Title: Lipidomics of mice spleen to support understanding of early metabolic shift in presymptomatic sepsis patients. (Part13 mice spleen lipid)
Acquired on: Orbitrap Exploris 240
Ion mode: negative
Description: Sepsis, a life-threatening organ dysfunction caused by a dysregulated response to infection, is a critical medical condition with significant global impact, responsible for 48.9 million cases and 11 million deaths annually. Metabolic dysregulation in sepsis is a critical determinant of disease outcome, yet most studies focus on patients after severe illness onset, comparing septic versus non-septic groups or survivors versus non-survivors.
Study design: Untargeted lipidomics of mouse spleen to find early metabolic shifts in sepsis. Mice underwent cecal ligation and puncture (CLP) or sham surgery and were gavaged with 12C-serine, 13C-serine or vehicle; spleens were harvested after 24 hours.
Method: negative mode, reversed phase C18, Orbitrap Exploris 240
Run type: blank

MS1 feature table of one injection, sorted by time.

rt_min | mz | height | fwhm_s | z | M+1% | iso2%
8.12 | 434.871 | 2.6e5 | 16 | - | - | -
8.12 | 987.210 | 2.5e5 | 8 | - | - | -
8.13 | 995.124 | 3.3e5 | 8 | - | - | -
8.13 | 997.122 | 3.1e5 | 9 | - | - | -
8.13 | 1071.178 | 2.8e5 | 8 | - | - | -
8.13 | 938.183 | 2.2e5 | 5 | - | - | -
8.14 | 1027.194 | 3.7e5 | 12 | - | - | -
8.14 | 1094.099 | 2.8e5 | 6 | - | - | -
8.14 | 995.191 | 2.0e5 | 5 | - | - | -
8.15 | 868.186 | 2.8e5 | 6 | - | - | -
8.15 | 976.129 | 2.1e5 | 8 | - | - | -
8.17 | 593.122 | 3.4e5 | 16 | 1 | 61 | -
8.17 | 1021.127 | 2.3e5 | 4 | - | - | -
8.18 | 901.180 | 3.2e5 | 7 | - | - | -
8.18 | 966.102 | 2.3e5 | 7 | - | - | -
8.19 | 653.088 | 3.8e5 | 8 | 1 | 50 | 62
8.19 | 672.100 | 1.7e5 | 7 | - | - | -
8.19 | 918.206 | 1.6e5 | 8 | - | - | -
8.19 | 321.904 | 1.3e5 | 140 | - | - | -
8.20 | 818.177 | 6.2e5 | 8 | 1 | 65 | -
8.20 | 743.206 | 2.6e5 | 5 | - | - | -
8.20 | 995.549 | 2.3e5 | 7 | - | - | -
8.20 | 967.099 | 2.2e5 | 10 | - | - | -
8.21 | 920.081 | 5.8e5 | 8 | - | - | -
8.21 | 892.170 | 5.2e5 | 9 | - | - | -
8.21 | 933.577 | 2.2e5 | 10 | - | - | -
8.21 | 365.884 | 2.2e5 | 12 | - | - | -
8.21 | 956.070 | 2.0e5 | 7 | - | - | -
8.21 | 855.562 | 1.1e5 | 5 | - | - | -
8.22 | 859.186 | 3.8e5 | 9 | 1 | 82 | 70
8.22 | 945.082 | 3.2e5 | 7 | 1 | 81 | 83
8.22 | 877.158 | 2.3e5 | 12 | - | - | -
8.22 | 811.126 | 2.1e5 | 8 | - | - | -
8.22 | 787.575 | 2.0e5 | 7 | - | - | -
8.22 | 1054.096 | 1.9e5 | 6 | - | - | -
8.22 | 1002.092 | 1.5e5 | 6 | - | - | -
8.22 | 1001.094 | 1.5e5 | 7 | - | - | -
8.22 | 803.197 | 1.3e5 | 10 | - | - | -
8.22 | 916.110 | 1.1e5 | 5 | - | - | -
8.23 | 900.181 | 4.9e5 | 9 | - | - | -
